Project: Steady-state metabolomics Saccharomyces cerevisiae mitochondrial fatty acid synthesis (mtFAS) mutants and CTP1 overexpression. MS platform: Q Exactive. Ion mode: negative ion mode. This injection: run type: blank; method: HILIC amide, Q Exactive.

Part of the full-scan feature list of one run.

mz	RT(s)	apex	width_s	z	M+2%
108.057	348	4.2e6	22	-	-
81.046	348	3.3e6	2	-	-
230.105	348	2.6e6	17	-	-
251.105	348	2.5e6	12	-	-
215.094	348	2.0e6	13	-	-
129.046	348	1.8e6	16	-	-
139.052	348	1.8e6	22	-	-
188.083	348	1.6e6	14	-	-
149.083	348	1.5e6	9	-	-
123.068	348	1.5e6	11	-	-
93.046	348	1.4e6	14	-	-
215.105	348	1.4e6	11	-	-
244.084	348	1.3e6	6	-	-
280.095	348	1.3e6	3	-	-
217.084	348	1.2e6	6	-	-
263.105	348	1.2e6	7	-	-
145.060	348	1.1e6	17	-	-
265.084	348	1.1e6	2	-	-
205.109	348	9.3e5	8	-	-
283.095	348	9.1e5	7	-	-
152.083	348	8.7e5	12	-	-
168.032	348	8.7e5	3	-	-
170.073	348	2.5e6	18	-	-
226.110	348	1.8e6	12	-	-
122.073	348	1.4e6	14	-	-
238.110	348	1.3e6	7	-	-
175.099	348	1.2e6	11	-	-
133.056	348	1.0e6	6	-	-
134.895	349	2.6e6	2	-	-
106.045	349	2.1e6	6	-	-
124.015	349	1.7e6	3	-	-
145.016	349	1.2e6	7	-	-
103.018	349	9.9e5	5	-	-
85.004	351	3.4e6	39	-	-
242.105	351	2.1e6	17	-	-
257.116	351	2.1e6	11	-	-
131.041	351	1.5e6	1	-	-
236.094	351	1.4e6	7	-	-
238.073	351	1.4e6	6	-	-
199.099	351	1.3e6	17	-	-
294.111	351	1.3e6	8	-	-
281.115	351	1.3e6	4	-	-
160.088	351	1.2e6	17	-	-
285.110	351	1.2e6	6	-	-
129.034	352	1.6e6	18	-	-
94.030	352	1.5e6	17	-	-
131.041	352	1.2e6	2	-	-
154.062	352	1.1e6	19	-	-
149.072	352	1.1e6	17	-	-
216.089	352	4.2e6	23	-	-
172.052	352	3.7e6	12	-	-
135.057	352	3.4e6	19	-	-
203.094	352	3.3e6	17	-	-
138.068	352	3.2e6	17	-	-
224.094	352	3.1e6	18	-	-
226.074	352	2.9e6	8	-	-
178.062	352	2.7e6	19	-	-
97.041	352	2.6e6	19	-	-
240.089	352	2.4e6	6	-	-
176.083	352	2.4e6	19	-	-
164.083	352	2.3e6	18	-	-
147.057	352	2.3e6	13	-	-
166.062	352	2.2e6	20	-	-
117.046	352	2.2e6	18	-	-
133.060	352	2.1e6	18	-	-
249.089	352	1.9e6	15	-	-
222.079	352	1.9e6	18	-	-
269.115	352	1.7e6	8	-	-
180.078	352	1.5e6	13	-	-
246.099	352	1.4e6	4	-	-
193.073	352	1.4e6	13	-	-
154.041	352	1.4e6	18	-	-
258.099	352	1.4e6	4	-	-
186.067	352	1.3e6	17	-	-
256.084	352	1.3e6	1	-	-
241.121	352	1.2e6	11	-	-
163.052	352	1.1e6	20	-	-
207.089	352	1.1e6	5	-	-
220.084	352	1.1e6	3	-	-
211.063	352	1.1e6	4	-	-
244.120	352	1.1e6	4	-	-
209.083	352	1.0e6	9	-	-
252.089	352	1.0e6	6	-	-
108.046	352	9.7e5	12	-	-
279.100	352	9.5e5	8	-	-
229.073	352	9.4e5	18	-	-
308.126	352	9.4e5	4	-	-
273.110	352	9.2e5	4	-	-
111.057	352	9.1e5	12	-	-
113.036	352	9.0e5	17	-	-
321.121	352	8.9e5	3	-	-
115.030	352	4.0e6	16	-	-
81.046	352	3.8e6	10	-	-
228.089	352	3.7e6	17	-	-
199.063	352	3.0e6	18	-	-
255.100	352	2.4e6	13	-	-
190.062	352	2.2e6	19	-	-
213.078	352	2.1e6	10	-	-
217.073	352	1.9e6	12	-	-
219.089	352	1.8e6	6	-	-
131.062	352	1.8e6	18	-	-
192.078	352	1.4e6	12	-	-
227.094	352	1.3e6	7	-	-
179.094	352	1.2e6	7	-	-
231.089	352	1.2e6	13	-	-
265.120	352	1.1e6	12	-	-
149.055	352	1.1e6	15	-	-
254.105	352	1.0e6	10	-	-
292.095	352	9.4e5	4	-	-
233.104	352	9.3e5	2	-	-
204.078	352	8.9e5	19	-	-
134.040	353	1.2e6	9	-	-
91.034	353	1.8e6	16	-	-
103.031	354	1.3e6	18	-	-
141.021	354	2.9e6	8	-	-
118.005	354	2.1e6	4	-	-
103.018	354	1.0e6	4	-	-
80.002	354	9.4e5	6	-	-
93.013	354	8.8e5	12	-	-
131.041	354	9.1e5	6	-	-
120.061	358	9.5e5	1	-	-
106.038	359	1.4e6	2	-	-
106.045	359	1.1e6	1	-	-
129.034	360	1.1e6	2	-	-
135.971	360	9.8e5	1	-	-
101.000	361	1.7e6	3	-	-
112.986	361	9.0e5	1	-	-
130.046	362	1.2e6	2	-	-
82.030	363	4.1e6	2	-	-
82.041	363	3.0e6	1	-	-
136.892	364	1.6e6	2	-	-
194.906	364	1.4e6	2	-	-
132.868	364	1.4e6	2	-	-
101.000	366	1.3e6	1	-	-
85.005	366	2.5e6	2	-	-
93.010	367	3.6e6	3	-	-
124.015	367	1.4e6	1	-	-
82.041	367	9.3e5	1	-	-
109.041	369	3.5e6	2	-	-
83.025	369	3.1e6	2	1	1
130.041	369	1.6e6	2	-	-
132.057	369	1.5e6	2	-	-
107.037	369	1.3e6	2	1	-
148.052	369	1.3e6	2	-	-
98.025	369	1.1e6	2	-	-
145.052	369	1.0e6	2	-	-
118.041	369	9.3e5	2	-	-
82.030	369	8.7e5	1	-	-
134.895	370	3.3e6	1	-	-
93.010	370	2.8e6	2	-	-
109.041	372	3.4e6	2	1	-
93.010	372	2.5e6	5	-	-
109.041	376	1.8e6	2	-	-
83.025	376	1.7e6	6	-	-
194.906	377	1.7e6	1	-	-
136.892	377	1.4e6	3	-	-
132.868	377	1.4e6	2	-	-
130.041	383	2.0e6	2	1	-
132.057	383	1.9e6	1	-	-
120.057	383	1.5e6	2	1	-
171.068	383	1.1e6	1	1	-
145.052	383	1.1e6	2	-	-
157.052	383	1.0e6	2	-	-
131.037	383	1.0e6	2	-	-
118.041	383	1.0e6	2	-	-
85.004	385	2.0e6	9	-	-
83.025	388	1.9e6	2	-	-
136.892	389	1.6e6	2	-	-
90.010	389	2.0e6	4	1	-
98.025	390	1.6e6	2	-	-
119.025	390	9.1e5	3	-	-
109.041	390	3.0e6	3	1	-
83.025	390	2.4e6	2	1	-
91.030	390	2.4e6	3	1	-
120.057	390	2.0e6	4	1	-
134.036	390	1.9e6	3	1	3
148.052	390	1.5e6	3	1	-
122.036	390	1.5e6	3	1	9
107.037	390	1.5e6	4	1	-
131.037	390	1.4e6	3	-	-
145.052	390	1.4e6	3	1	15
92.026	390	1.2e6	3	-	-
124.052	390	1.2e6	3	-	-
105.046	390	1.2e6	3	1	79
116.026	390	1.1e6	3	-	-
136.052	390	1.0e6	3	-	-
107.025	390	9.8e5	3	-	-
163.063	390	9.8e5	3	1	14
121.041	390	8.8e5	2	-	-
121.052	390	8.7e5	3	-	-
132.057	390	2.5e6	3	1	-
130.041	390	2.5e6	4	1	-
171.068	390	1.6e6	4	1	-
157.052	390	1.3e6	4	1	-
118.041	390	1.2e6	3	1	-
159.068	390	1.0e6	4	-	-
144.057	390	9.0e5	4	1	11
134.895	394	4.3e6	1	-	-
109.041	396	2.5e6	4	-	-
83.025	396	1.8e6	4	-	-
